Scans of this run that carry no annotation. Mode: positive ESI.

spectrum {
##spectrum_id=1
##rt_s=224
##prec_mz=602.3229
602.332 | 280; 599.849 | 202; 376.151 | 444; 374.184 | 199; 358.202 | 202; 357.185 | 177; 344.177 | 245; 286.174 | 174; 263.143 | 320; 261.157 | 247
245.120 | 186; 230.110 | 222; 229.154 | 999; 229.120 | 188; 227.175 | 316; 217.126 | 254; 215.145 | 271; 203.107 | 183; 201.125 | 264; 136.077 | 318
129.106 | 234; 120.083 | 193
}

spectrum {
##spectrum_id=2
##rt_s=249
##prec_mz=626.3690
623.039 | 184; 613.359 | 203; 586.214 | 186; 512.282 | 284; 499.277 | 186; 479.320 | 184; 461.239 | 174; 407.180 | 189; 388.232 | 198; 374.218 | 171
326.202 | 196; 314.093 | 203; 277.120 | 203; 255.181 | 201; 230.161 | 367; 229.158 | 999; 227.174 | 323; 215.141 | 301; 159.093 | 233; 132.108 | 228
86.102 | 186; 72.892 | 176
}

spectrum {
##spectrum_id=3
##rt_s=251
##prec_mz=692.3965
580.324 | 299; 579.810 | 550; 579.308 | 999; 539.175 | 183; 536.267 | 226; 531.258 | 186; 495.251 | 230; 467.238 | 169; 414.218 | 176; 334.149 | 228
264.147 | 179; 254.152 | 291; 244.164 | 277; 227.176 | 675; 218.788 | 174; 217.138 | 197; 209.837 | 202; 199.183 | 353; 155.089 | 190; 147.081 | 242
136.081 | 214; 86.104 | 179
}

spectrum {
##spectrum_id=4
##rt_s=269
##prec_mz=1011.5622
1009.478 | 83; 884.534 | 139; 670.071 | 84; 619.246 | 84; 566.303 | 84; 554.266 | 115; 516.291 | 132; 514.282 | 120; 499.284 | 105; 498.286 | 633
497.276 | 266; 496.272 | 999; 483.223 | 84; 481.273 | 242; 480.283 | 281; 478.320 | 102; 478.265 | 337; 474.276 | 90; 464.346 | 81; 462.266 | 291
460.254 | 92; 417.476 | 94
}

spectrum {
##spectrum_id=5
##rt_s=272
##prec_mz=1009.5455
886.538 | 145; 757.843 | 120; 671.414 | 151; 558.241 | 156; 538.278 | 128; 514.287 | 253; 499.397 | 122; 499.286 | 185; 498.287 | 329; 497.276 | 388
496.270 | 999; 496.204 | 133; 492.226 | 120; 481.298 | 141; 480.274 | 303; 478.255 | 375; 462.264 | 184; 460.256 | 131; 430.215 | 120; 292.124 | 120
276.103 | 120; 203.111 | 124
}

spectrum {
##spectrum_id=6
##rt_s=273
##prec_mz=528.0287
496.270 | 999; 478.263 | 614; 460.251 | 205; 437.282 | 114; 428.216 | 181; 387.252 | 111; 371.254 | 178; 370.181 | 115; 366.174 | 191; 353.243 | 368
335.236 | 190; 295.112 | 108; 258.149 | 130; 224.139 | 234; 215.155 | 127; 214.156 | 318; 205.190 | 121; 198.130 | 159; 129.069 | 209; 126.029 | 381
110.078 | 241; 83.069 | 178
}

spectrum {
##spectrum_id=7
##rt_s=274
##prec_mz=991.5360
868.541 | 32; 536.260 | 29; 500.286 | 25; 499.268 | 66; 498.287 | 162; 497.274 | 365; 496.271 | 999; 481.277 | 24; 479.262 | 77; 478.261 | 127
462.260 | 36; 461.255 | 29; 460.247 | 78; 450.265 | 25; 416.250 | 25; 373.288 | 24; 356.260 | 26; 307.257 | 34; 265.217 | 26; 218.764 | 24
216.106 | 25; 126.027 | 64
}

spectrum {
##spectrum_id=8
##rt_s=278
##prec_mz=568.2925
568.291 | 947; 566.233 | 206; 551.288 | 337; 550.278 | 999; 534.273 | 245; 533.271 | 282; 532.268 | 717; 514.263 | 222; 498.251 | 237; 494.285 | 175
414.273 | 152; 413.266 | 613; 395.257 | 197; 377.242 | 177; 283.141 | 156; 258.146 | 172; 230.157 | 251; 227.179 | 293; 213.161 | 208; 178.016 | 696
120.086 | 274; 110.075 | 156
}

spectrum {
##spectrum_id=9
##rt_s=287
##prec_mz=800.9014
798.457 | 159; 598.332 | 177; 577.325 | 235; 556.351 | 157; 554.251 | 205; 540.262 | 193; 539.283 | 152; 538.278 | 343; 516.295 | 288; 499.283 | 329
498.290 | 603; 496.265 | 147; 481.282 | 258; 480.277 | 605; 463.374 | 154; 463.271 | 200; 462.266 | 999; 446.176 | 154; 372.220 | 140; 338.249 | 152
306.155 | 145; 221.093 | 166
}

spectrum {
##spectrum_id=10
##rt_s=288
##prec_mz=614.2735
574.200 | 201; 572.220 | 261; 554.243 | 275; 545.234 | 164; 534.191 | 175; 516.187 | 168; 514.213 | 166; 498.283 | 249; 464.266 | 191; 463.268 | 422
462.266 | 999; 455.021 | 166; 381.206 | 159; 338.251 | 198; 337.252 | 212; 256.226 | 168; 223.104 | 152; 207.123 | 263; 187.119 | 152; 147.127 | 164
143.126 | 191; 120.088 | 155
}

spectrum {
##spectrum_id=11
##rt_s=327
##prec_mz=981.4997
981.501 | 999; 882.195 | 94; 831.249 | 94; 812.121 | 108; 790.307 | 101; 770.874 | 89; 750.414 | 104; 731.364 | 96; 724.831 | 89; 693.557 | 109
646.923 | 90; 593.321 | 94; 538.303 | 101; 503.100 | 89; 426.985 | 92; 424.135 | 92; 396.251 | 108; 366.228 | 125; 299.144 | 90; 269.334 | 115
266.173 | 115; 185.098 | 102
}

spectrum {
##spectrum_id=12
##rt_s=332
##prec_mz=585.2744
585.275 | 999; 583.364 | 132; 583.255 | 289; 568.255 | 102; 567.239 | 81; 547.976 | 81; 546.223 | 111; 542.221 | 82; 541.323 | 84; 530.285 | 99
521.278 | 84; 500.762 | 100; 478.184 | 82; 465.227 | 111; 453.326 | 95; 443.284 | 107; 342.176 | 117; 299.145 | 81; 297.125 | 214; 279.110 | 85
253.144 | 81; 181.091 | 87
}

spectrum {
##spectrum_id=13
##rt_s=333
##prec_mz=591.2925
591.292 | 999; 588.247 | 120; 526.761 | 143; 446.168 | 113; 444.335 | 124; 440.739 | 122; 437.348 | 129; 383.191 | 124; 380.771 | 129; 375.152 | 134
353.213 | 143; 333.190 | 150; 318.178 | 117; 305.159 | 124; 202.115 | 129; 201.113 | 122; 175.119 | 143; 147.091 | 129; 142.942 | 256; 136.078 | 113
130.053 | 120; 97.070 | 129
}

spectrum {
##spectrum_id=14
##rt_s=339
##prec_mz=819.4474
819.448 | 999; 669.499 | 147; 607.833 | 126; 500.780 | 114; 478.880 | 126; 437.170 | 116; 429.317 | 114; 406.145 | 112; 360.151 | 114; 300.193 | 120
244.170 | 139; 237.069 | 130; 201.131 | 124; 189.104 | 145; 186.125 | 112; 183.116 | 270; 167.117 | 116; 160.979 | 114; 147.113 | 112; 130.069 | 116
129.105 | 124; 84.056 | 122
}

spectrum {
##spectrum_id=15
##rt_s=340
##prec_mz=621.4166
621.417 | 999; 596.273 | 135; 580.775 | 154; 494.271 | 147; 457.169 | 149; 443.234 | 152; 417.030 | 177; 413.190 | 124; 397.178 | 124; 354.859 | 129
341.221 | 152; 335.032 | 131; 251.114 | 142; 219.176 | 140; 199.111 | 122; 190.064 | 126; 186.051 | 119; 159.095 | 119; 118.001 | 119; 117.965 | 172
112.126 | 140; 110.081 | 158
}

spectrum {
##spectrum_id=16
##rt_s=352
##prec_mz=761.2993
699.259 | 134; 650.417 | 105; 624.297 | 103; 508.326 | 108; 495.230 | 114; 493.688 | 125; 476.165 | 200; 475.286 | 123; 475.172 | 579; 470.268 | 119
416.194 | 106; 409.260 | 103; 383.161 | 112; 300.139 | 224; 299.138 | 999; 285.134 | 110; 255.156 | 105; 252.272 | 103; 237.030 | 106; 186.171 | 99
164.926 | 110; 156.109 | 115
}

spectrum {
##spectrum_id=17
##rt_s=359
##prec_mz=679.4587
679.452 | 999; 628.367 | 102; 619.311 | 124; 587.964 | 104; 562.964 | 130; 561.324 | 110; 553.341 | 122; 547.102 | 112; 480.187 | 106; 463.169 | 104
372.187 | 104; 304.119 | 126; 271.119 | 124; 231.118 | 118; 184.102 | 114; 183.113 | 130; 176.990 | 114; 136.082 | 148; 135.137 | 106; 133.065 | 136
115.056 | 138; 104.118 | 116
}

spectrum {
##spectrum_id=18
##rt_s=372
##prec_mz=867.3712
456.167 | 29; 455.169 | 143; 454.172 | 310; 453.167 | 999; 437.193 | 59; 378.680 | 21; 203.107 | 40
}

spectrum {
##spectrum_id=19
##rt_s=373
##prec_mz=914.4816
714.045 | 124; 619.835 | 136; 566.315 | 152; 565.312 | 189; 564.305 | 309; 542.313 | 152; 529.293 | 126; 505.258 | 122; 499.206 | 124; 381.220 | 122
360.258 | 339; 359.260 | 999; 334.323 | 120; 328.278 | 128; 315.140 | 116; 267.202 | 120; 243.112 | 165; 201.124 | 116; 185.074 | 118; 184.073 | 381
173.027 | 134; 119.090 | 116
}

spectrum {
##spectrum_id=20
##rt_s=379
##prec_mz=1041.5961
751.494 | 62; 696.886 | 62; 642.185 | 69; 567.212 | 73; 565.309 | 100; 564.302 | 224; 543.405 | 64; 543.330 | 305; 542.322 | 999; 542.236 | 88
541.343 | 134; 540.301 | 115; 524.306 | 67; 522.251 | 87; 516.310 | 154; 410.274 | 65; 385.398 | 84; 329.085 | 75; 261.157 | 67; 184.074 | 78
104.115 | 158; 68.985 | 68
}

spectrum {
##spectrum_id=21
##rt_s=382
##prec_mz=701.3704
701.375 | 999; 565.158 | 103; 539.321 | 168; 507.739 | 118; 507.049 | 110; 505.238 | 125; 455.254 | 110; 429.255 | 121; 416.891 | 112; 389.255 | 118
366.125 | 110; 364.967 | 239; 359.164 | 105; 342.143 | 123; 255.289 | 118; 228.087 | 112; 211.149 | 125; 199.184 | 112; 192.180 | 112; 144.114 | 105
129.105 | 103; 85.072 | 125
}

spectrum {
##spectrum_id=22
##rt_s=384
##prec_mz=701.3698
701.373 | 999; 609.187 | 312; 586.989 | 117; 566.359 | 117; 547.224 | 113; 539.312 | 180; 477.185 | 124; 474.166 | 115; 473.298 | 134; 473.194 | 168
385.179 | 119; 382.976 | 134; 368.193 | 145; 364.968 | 222; 364.662 | 186; 337.264 | 115; 308.942 | 287; 246.989 | 145; 240.269 | 113; 207.139 | 115
203.105 | 115; 175.148 | 132
}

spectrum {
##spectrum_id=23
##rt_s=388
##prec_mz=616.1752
616.174 | 999; 601.459 | 74; 558.262 | 107; 557.161 | 685; 556.957 | 81; 552.159 | 72; 544.167 | 129; 521.179 | 74; 520.354 | 79; 474.199 | 69
441.332 | 71; 433.326 | 81; 337.287 | 84; 325.037 | 84; 241.028 | 76; 231.096 | 97; 229.118 | 87; 216.761 | 116; 211.155 | 71; 189.112 | 87
184.071 | 81; 81.080 | 91
}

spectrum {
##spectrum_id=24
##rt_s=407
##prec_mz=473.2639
434.231 | 274; 433.230 | 999; 431.473 | 103; 419.163 | 89; 415.213 | 234; 403.058 | 129; 364.973 | 123; 353.264 | 181; 352.112 | 169; 326.946 | 87
313.271 | 324; 310.113 | 95; 239.244 | 111; 237.007 | 119; 233.152 | 133; 195.006 | 103; 141.171 | 97; 136.940 | 121; 120.976 | 133; 94.870 | 129
85.037 | 129; 51.043 | 127
}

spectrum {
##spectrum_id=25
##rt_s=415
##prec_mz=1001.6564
997.570 | 30; 901.338 | 30; 544.339 | 93; 525.289 | 31; 524.363 | 61; 524.269 | 86; 523.355 | 413; 522.696 | 35; 522.354 | 999; 520.334 | 66
519.323 | 134; 518.324 | 267; 504.338 | 43; 497.337 | 45; 496.334 | 87; 481.309 | 39; 480.311 | 39; 459.246 | 53; 403.342 | 32; 339.284 | 50
184.076 | 311; 104.113 | 111
}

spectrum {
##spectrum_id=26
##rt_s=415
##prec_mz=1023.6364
1018.726 | 106; 669.880 | 97; 546.442 | 128; 546.347 | 234; 545.337 | 355; 544.337 | 999; 542.313 | 97; 523.360 | 120; 522.358 | 381; 519.322 | 242
518.320 | 304; 497.335 | 151; 496.343 | 265; 487.278 | 117; 486.255 | 96; 480.309 | 185; 462.307 | 94; 459.706 | 92; 459.238 | 143; 395.666 | 99
185.077 | 176; 184.076 | 231
}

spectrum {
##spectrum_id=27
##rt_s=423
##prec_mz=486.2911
445.267 | 79; 439.018 | 64; 427.257 | 80; 403.199 | 59; 353.255 | 52; 315.285 | 107; 314.276 | 354; 313.273 | 999; 301.169 | 60; 273.260 | 52
257.253 | 54; 255.995 | 53; 247.130 | 63; 201.127 | 52; 184.072 | 61; 155.018 | 122; 149.138 | 59; 135.137 | 54; 110.102 | 52; 109.108 | 54
99.128 | 58; 98.991 | 96
}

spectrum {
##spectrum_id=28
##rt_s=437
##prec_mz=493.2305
493.232 | 639; 462.202 | 103; 461.206 | 231; 445.170 | 95; 414.322 | 86; 354.904 | 96; 353.301 | 140; 343.225 | 100; 321.249 | 88; 318.311 | 172
281.163 | 86; 198.089 | 88; 184.077 | 999; 177.122 | 133; 171.035 | 114; 166.073 | 114; 156.968 | 293; 110.116 | 126; 106.115 | 93; 104.115 | 254
86.103 | 128; 81.078 | 126
}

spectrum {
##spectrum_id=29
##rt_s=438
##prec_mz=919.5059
869.195 | 46; 784.171 | 46; 725.216 | 47; 682.778 | 56; 681.304 | 50; 614.970 | 52; 592.193 | 58; 505.238 | 48; 497.205 | 52; 476.213 | 46
473.263 | 91; 472.250 | 246; 471.326 | 48; 471.246 | 999; 467.289 | 48; 461.810 | 56; 401.153 | 70; 397.051 | 45; 366.296 | 53; 344.862 | 48
226.116 | 62; 204.772 | 48
}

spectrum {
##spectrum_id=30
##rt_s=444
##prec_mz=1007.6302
548.286 | 41; 528.314 | 29; 526.364 | 39; 526.287 | 129; 525.372 | 76; 524.370 | 263; 508.280 | 27; 506.356 | 25; 504.297 | 39; 484.394 | 25
484.332 | 57; 483.324 | 188; 482.323 | 999; 465.319 | 87; 464.315 | 109; 422.270 | 27; 397.439 | 26; 342.307 | 48; 341.305 | 165; 310.309 | 68
260.053 | 25; 184.076 | 34
}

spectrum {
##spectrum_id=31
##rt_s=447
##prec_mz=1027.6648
982.601 | 35; 982.464 | 40; 687.372 | 40; 555.512 | 41; 548.360 | 67; 547.547 | 45; 547.356 | 273; 546.450 | 34; 546.351 | 999; 545.443 | 33
544.329 | 43; 543.351 | 31; 525.368 | 57; 524.367 | 243; 515.810 | 32; 506.362 | 31; 487.282 | 70; 275.014 | 42; 184.078 | 69; 105.118 | 39
104.113 | 272; 86.104 | 79
}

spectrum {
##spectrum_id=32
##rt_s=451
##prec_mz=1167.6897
1071.806 | 160; 1071.724 | 101; 1070.741 | 186; 1069.716 | 150; 1064.588 | 131; 1047.758 | 93; 905.987 | 125; 781.946 | 108; 642.350 | 93; 562.321 | 103
548.376 | 116; 546.350 | 999; 544.320 | 89; 524.379 | 218; 506.360 | 131; 487.334 | 139; 485.274 | 91; 426.348 | 125; 337.777 | 127; 155.803 | 112
105.116 | 91; 104.114 | 127
}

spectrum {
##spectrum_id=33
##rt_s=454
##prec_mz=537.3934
537.393 | 999; 535.320 | 93; 535.283 | 106; 520.431 | 88; 497.263 | 96; 403.167 | 87; 383.165 | 98; 367.275 | 120; 311.298 | 88; 291.910 | 109
282.271 | 96; 258.105 | 93; 234.116 | 108; 185.085 | 92; 184.080 | 267; 163.115 | 103; 161.095 | 98; 135.051 | 106; 118.123 | 104; 113.143 | 87
104.112 | 136; 98.050 | 103
}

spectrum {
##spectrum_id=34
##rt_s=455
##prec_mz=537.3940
537.392 | 999; 534.390 | 70; 503.002 | 70; 430.228 | 63; 404.269 | 67; 367.843 | 70; 355.309 | 67; 345.176 | 73; 326.170 | 71; 307.231 | 72
291.106 | 70; 261.006 | 80; 258.112 | 124; 206.982 | 67; 184.075 | 82; 163.150 | 63; 140.071 | 67; 135.127 | 81; 125.005 | 80; 107.092 | 67
104.114 | 81; 103.083 | 81
}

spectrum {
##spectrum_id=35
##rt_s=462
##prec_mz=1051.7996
663.281 | 70; 663.004 | 57; 640.332 | 63; 557.262 | 60; 547.348 | 57; 540.371 | 66; 539.396 | 205; 539.185 | 59; 538.399 | 437; 538.313 | 75
537.392 | 999; 527.281 | 62; 526.571 | 71; 524.397 | 60; 521.120 | 77; 515.414 | 68; 501.287 | 56; 421.238 | 62; 378.162 | 91; 339.384 | 57
258.149 | 70; 132.106 | 63
}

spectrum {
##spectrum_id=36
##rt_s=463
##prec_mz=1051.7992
926.015 | 60; 752.970 | 52; 685.399 | 75; 681.096 | 54; 568.206 | 60; 546.353 | 111; 539.408 | 93; 539.391 | 124; 538.479 | 50; 538.396 | 485
537.528 | 58; 537.392 | 999; 514.164 | 73; 510.852 | 53; 496.186 | 62; 469.233 | 56; 382.231 | 49; 363.179 | 49; 282.909 | 67; 259.121 | 53
204.087 | 61; 187.116 | 57
}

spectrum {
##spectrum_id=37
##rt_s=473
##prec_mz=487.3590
487.358 | 999; 437.161 | 89; 430.215 | 114; 411.224 | 100; 403.194 | 82; 371.155 | 80; 355.219 | 85; 337.208 | 84; 331.139 | 74; 307.037 | 117
277.224 | 74; 257.154 | 107; 255.060 | 79; 232.173 | 75; 189.169 | 92; 187.097 | 97; 181.157 | 72; 168.962 | 79; 132.012 | 94; 121.105 | 70
112.056 | 80; 83.888 | 85
}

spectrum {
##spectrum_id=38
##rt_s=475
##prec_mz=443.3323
443.334 | 999; 441.302 | 93; 382.223 | 80; 341.180 | 107; 335.199 | 93; 329.196 | 80; 316.285 | 88; 314.276 | 72; 255.124 | 106; 243.130 | 111
233.186 | 73; 225.181 | 68; 219.179 | 72; 219.035 | 68; 215.046 | 106; 169.026 | 73; 156.017 | 150; 155.010 | 106; 137.082 | 98; 133.111 | 72
125.138 | 93; 124.950 | 72
}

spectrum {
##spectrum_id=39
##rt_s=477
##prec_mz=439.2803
391.139 | 129; 378.297 | 122; 327.719 | 124; 315.276 | 158; 314.271 | 194; 313.271 | 999; 311.175 | 118; 240.247 | 120; 239.161 | 194; 211.120 | 139
202.061 | 122; 195.128 | 169; 183.044 | 365; 155.016 | 504; 142.952 | 116; 135.132 | 215; 135.085 | 156; 127.022 | 255; 118.114 | 141; 98.991 | 339
95.099 | 129; 47.907 | 120
}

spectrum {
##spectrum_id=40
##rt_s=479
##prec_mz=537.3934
537.393 | 999; 534.407 | 82; 501.327 | 48; 439.192 | 56; 378.881 | 46; 362.199 | 54; 361.273 | 58; 346.218 | 47; 341.195 | 55; 331.219 | 53
305.111 | 63; 283.280 | 53; 238.998 | 48; 232.967 | 55; 217.004 | 49; 216.158 | 66; 193.049 | 65; 184.077 | 127; 151.054 | 64; 144.963 | 58
127.027 | 51; 98.995 | 52
}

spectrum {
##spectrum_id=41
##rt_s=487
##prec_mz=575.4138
575.409 | 999; 571.837 | 140; 431.260 | 183; 384.774 | 170; 377.276 | 142; 335.273 | 128; 332.222 | 140; 311.291 | 231; 305.212 | 131; 293.209 | 142
293.185 | 163; 289.183 | 192; 280.098 | 167; 273.096 | 131; 201.124 | 137; 184.075 | 323; 165.177 | 158; 164.934 | 133; 162.998 | 131; 147.101 | 131
125.101 | 140; 112.094 | 137
}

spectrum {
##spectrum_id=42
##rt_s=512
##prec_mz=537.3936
537.393 | 999; 535.318 | 18; 534.321 | 17; 470.198 | 18; 421.066 | 22; 369.212 | 46; 369.162 | 16; 351.247 | 20; 337.175 | 24; 327.205 | 16
279.861 | 20; 277.177 | 17; 259.179 | 18; 237.191 | 17; 237.121 | 25; 223.095 | 18; 217.754 | 19; 184.076 | 18; 143.024 | 16; 125.025 | 19
115.026 | 21; 104.112 | 29
}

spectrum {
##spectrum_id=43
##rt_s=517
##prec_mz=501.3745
501.373 | 999; 499.455 | 128; 460.247 | 146; 457.270 | 126; 455.335 | 130; 391.081 | 211; 385.277 | 144; 379.013 | 128; 365.331 | 124; 301.138 | 117
278.089 | 124; 205.053 | 126; 203.187 | 144; 202.039 | 119; 195.104 | 140; 185.085 | 144; 179.045 | 133; 178.121 | 151; 155.090 | 110; 142.089 | 119
123.086 | 126; 123.047 | 122
}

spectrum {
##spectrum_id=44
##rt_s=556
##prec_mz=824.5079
538.400 | 249; 538.290 | 181; 537.437 | 216; 520.270 | 262; 504.265 | 139; 503.265 | 214; 502.259 | 386; 502.152 | 123; 484.244 | 333; 470.105 | 132
469.325 | 130; 340.135 | 139; 314.139 | 126; 307.201 | 159; 229.155 | 137; 191.113 | 163; 175.115 | 152; 148.007 | 999; 137.110 | 135; 126.052 | 146
126.028 | 128; 118.099 | 121
}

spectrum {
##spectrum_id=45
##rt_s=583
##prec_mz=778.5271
498.286 | 248; 496.264 | 148; 481.364 | 154; 481.283 | 404; 480.274 | 999; 478.255 | 166; 464.255 | 152; 463.264 | 181; 462.348 | 148; 462.265 | 960
373.272 | 146; 355.261 | 201; 337.252 | 418; 314.139 | 207; 227.149 | 152; 205.053 | 154; 184.075 | 416; 173.138 | 199; 161.134 | 203; 147.121 | 191
126.028 | 406; 108.016 | 148
}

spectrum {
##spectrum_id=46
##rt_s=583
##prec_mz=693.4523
693.453 | 999; 691.685 | 37; 691.458 | 40; 656.372 | 46; 623.027 | 37; 603.543 | 40; 506.347 | 49; 505.351 | 86; 501.230 | 39; 483.374 | 37
465.289 | 42; 364.294 | 37; 353.184 | 44; 352.053 | 39; 349.280 | 35; 349.005 | 38; 323.330 | 37; 227.124 | 64; 211.099 | 110; 171.108 | 40
153.064 | 40; 152.158 | 36
}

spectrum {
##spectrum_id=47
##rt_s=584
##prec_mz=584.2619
584.258 | 49; 582.348 | 24; 302.301 | 24; 302.212 | 30; 301.145 | 28; 300.141 | 169; 299.180 | 65; 299.139 | 999; 288.134 | 28; 287.131 | 61
286.131 | 256; 271.144 | 36; 271.113 | 27; 268.122 | 31; 258.165 | 29; 227.117 | 56; 225.101 | 31; 216.863 | 29; 213.108 | 28; 212.095 | 26
211.087 | 31; 89.067 | 26
}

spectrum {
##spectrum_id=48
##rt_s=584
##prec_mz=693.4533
693.454 | 999; 691.486 | 82; 691.450 | 68; 690.936 | 59; 690.436 | 52; 650.472 | 56; 598.236 | 57; 569.106 | 53; 506.458 | 51; 505.347 | 179
486.190 | 54; 437.211 | 111; 433.214 | 66; 381.245 | 56; 367.311 | 96; 352.250 | 53; 321.099 | 64; 227.176 | 61; 211.096 | 74; 125.102 | 54
125.083 | 57; 111.049 | 56
}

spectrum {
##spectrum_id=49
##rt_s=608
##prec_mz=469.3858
469.385 | 999; 454.441 | 50; 451.390 | 62; 443.716 | 60; 425.290 | 48; 382.869 | 53; 381.804 | 47; 360.299 | 50; 341.151 | 49; 322.133 | 65
319.890 | 65; 299.079 | 58; 298.247 | 60; 291.194 | 44; 284.818 | 49; 274.243 | 88; 231.208 | 44; 219.214 | 66; 190.143 | 70; 184.885 | 67
139.119 | 75; 95.090 | 78
}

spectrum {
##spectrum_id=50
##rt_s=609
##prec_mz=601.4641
601.464 | 999; 599.604 | 97; 499.380 | 91; 483.341 | 129; 474.285 | 115; 382.278 | 101; 376.266 | 105; 371.220 | 119; 354.317 | 109; 332.991 | 142
295.231 | 89; 293.086 | 119; 280.164 | 99; 270.922 | 117; 268.816 | 103; 265.152 | 107; 238.062 | 150; 237.115 | 93; 221.075 | 103; 205.105 | 101
137.136 | 125; 136.053 | 95
}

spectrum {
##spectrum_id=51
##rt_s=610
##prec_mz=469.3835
469.384 | 999; 467.344 | 31; 463.990 | 30; 449.774 | 36; 420.735 | 28; 413.671 | 29; 395.950 | 30; 383.242 | 31; 374.279 | 29; 342.308 | 26
341.238 | 31; 339.123 | 26; 308.261 | 32; 269.249 | 27; 246.068 | 31; 237.112 | 26; 197.194 | 30; 175.119 | 34; 168.033 | 30; 167.106 | 29
149.130 | 31; 113.003 | 36
}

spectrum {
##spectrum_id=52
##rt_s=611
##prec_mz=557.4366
557.437 | 999; 510.097 | 89; 389.071 | 89; 387.073 | 101; 381.812 | 106; 342.294 | 92; 332.045 | 89; 298.158 | 87; 283.183 | 86; 257.291 | 91
248.118 | 108; 237.191 | 98; 223.069 | 84; 204.135 | 86; 197.083 | 87; 190.903 | 96; 172.063 | 89; 150.003 | 108; 146.915 | 91; 141.935 | 86
95.092 | 114; 64.937 | 101
}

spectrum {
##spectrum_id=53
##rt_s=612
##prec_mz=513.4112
513.412 | 999; 479.312 | 56; 473.273 | 55; 471.791 | 123; 469.346 | 78; 458.122 | 89; 453.247 | 97; 415.817 | 61; 331.021 | 56; 292.804 | 55
286.206 | 61; 280.870 | 61; 262.863 | 72; 256.264 | 115; 255.128 | 74; 253.141 | 57; 238.117 | 53; 227.032 | 60; 221.117 | 67; 218.915 | 57
217.054 | 53; 123.090 | 61
}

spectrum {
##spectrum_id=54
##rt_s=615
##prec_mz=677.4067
677.403 | 256; 675.451 | 113; 664.452 | 155; 663.454 | 782; 633.236 | 91; 608.393 | 462; 607.391 | 909; 603.446 | 81; 552.330 | 211; 551.326 | 915
508.291 | 77; 495.263 | 999; 447.720 | 99; 439.199 | 126; 345.154 | 77; 338.202 | 76; 336.122 | 90; 263.166 | 76; 215.018 | 81; 156.999 | 87
117.097 | 92; 80.960 | 88
}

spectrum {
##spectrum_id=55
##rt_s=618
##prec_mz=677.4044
677.412 | 442; 675.455 | 141; 664.455 | 290; 663.451 | 384; 608.392 | 198; 607.467 | 126; 607.390 | 723; 552.330 | 384; 551.425 | 155; 551.328 | 999
509.335 | 153; 496.265 | 171; 495.359 | 135; 495.266 | 590; 494.992 | 126; 470.889 | 137; 439.211 | 146; 378.119 | 130; 345.032 | 130; 321.203 | 139
245.984 | 135; 186.135 | 139
}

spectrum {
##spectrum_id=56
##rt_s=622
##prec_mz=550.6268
550.627 | 999; 547.431 | 126; 547.343 | 133; 518.454 | 110; 508.352 | 122; 503.331 | 110; 501.473 | 108; 500.468 | 145; 488.413 | 112; 450.064 | 117
390.224 | 126; 371.266 | 117; 354.911 | 133; 345.027 | 154; 299.305 | 131; 283.032 | 112; 259.124 | 110; 239.884 | 129; 213.036 | 119; 169.031 | 150
133.093 | 115; 117.096 | 138
}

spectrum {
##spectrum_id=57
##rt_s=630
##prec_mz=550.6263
550.627 | 999; 510.120 | 115; 507.372 | 115; 497.445 | 105; 452.379 | 115; 356.055 | 126; 353.913 | 126; 345.168 | 109; 344.135 | 122; 343.221 | 103
329.243 | 101; 319.300 | 140; 317.094 | 115; 311.179 | 119; 307.079 | 140; 296.267 | 101; 282.278 | 134; 260.111 | 117; 252.161 | 124; 230.154 | 117
184.896 | 105; 177.093 | 136
}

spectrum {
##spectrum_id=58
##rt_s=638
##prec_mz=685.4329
685.430 | 999; 683.425 | 400; 591.362 | 147; 545.355 | 105; 519.284 | 103; 423.256 | 117; 421.228 | 163; 399.229 | 116; 284.808 | 147; 276.705 | 100
261.173 | 172; 247.205 | 116; 245.109 | 112; 235.853 | 109; 215.143 | 138; 172.980 | 100; 151.118 | 117; 149.050 | 121; 143.071 | 102; 131.044 | 112
117.096 | 338; 87.050 | 126
}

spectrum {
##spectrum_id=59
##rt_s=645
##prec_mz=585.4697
585.470 | 999; 583.355 | 70; 583.268 | 69; 582.386 | 70; 559.855 | 75; 429.272 | 65; 330.182 | 65; 301.173 | 84; 284.281 | 63; 282.275 | 70
269.129 | 59; 222.064 | 73; 221.002 | 67; 199.178 | 77; 190.909 | 76; 178.017 | 62; 175.080 | 60; 170.127 | 65; 162.002 | 59; 136.014 | 63
135.127 | 60; 133.095 | 76
}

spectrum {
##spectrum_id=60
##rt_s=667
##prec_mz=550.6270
550.625 | 999; 547.353 | 216; 547.256 | 124; 503.386 | 128; 371.159 | 115; 339.919 | 140; 313.180 | 428; 298.941 | 124; 283.170 | 115; 263.203 | 119
245.106 | 110; 241.043 | 135; 233.994 | 180; 223.093 | 142; 221.081 | 149; 206.896 | 117; 201.881 | 155; 187.111 | 108; 184.893 | 115; 98.922 | 142
90.983 | 117; 87.047 | 155
}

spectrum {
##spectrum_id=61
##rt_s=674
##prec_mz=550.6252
550.629 | 999; 548.269 | 182; 547.460 | 157; 484.294 | 175; 403.234 | 130; 357.152 | 132; 339.142 | 187; 298.343 | 135; 296.958 | 132; 285.130 | 150
259.832 | 132; 216.106 | 145; 213.013 | 130; 207.102 | 132; 191.030 | 152; 163.041 | 145; 149.993 | 125; 148.936 | 127; 135.009 | 135; 123.121 | 135
90.983 | 167; 82.955 | 140
}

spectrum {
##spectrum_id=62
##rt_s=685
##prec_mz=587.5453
587.542 | 999; 585.514 | 248; 577.922 | 126; 553.218 | 149; 537.910 | 142; 529.442 | 131; 527.473 | 145; 475.280 | 122; 422.241 | 133; 416.960 | 156
385.178 | 142; 352.798 | 165; 324.119 | 156; 287.171 | 119; 281.143 | 133; 245.074 | 122; 230.984 | 126; 192.149 | 126; 184.892 | 129; 173.016 | 140
137.103 | 142; 97.086 | 119
}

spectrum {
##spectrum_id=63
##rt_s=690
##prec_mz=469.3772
469.380 | 999; 467.543 | 431; 466.545 | 517; 451.161 | 474; 404.383 | 474; 396.159 | 577; 364.221 | 465; 345.156 | 413; 341.210 | 422; 333.069 | 491
331.066 | 465; 291.149 | 629; 288.175 | 456; 255.181 | 482; 239.126 | 413; 236.020 | 594; 223.124 | 439; 212.239 | 525; 184.906 | 431; 177.010 | 448
175.032 | 534; 90.984 | 534
}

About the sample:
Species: Mus musculus
Mass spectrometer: maXis
Preparation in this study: Frozen duodenum extracted with methanol-water (7:3); reverse-phase C18 LC-MS on a Bruker maXis impact HD, electrospray positive mode.
Method: C18 reverse phase, ESI positive, maXis impact HD
Extract: methanol-water (7:3)
Genotype: germ free
Material: duodenum tissue
Study: GF vs. SPF Mouse Duodenum
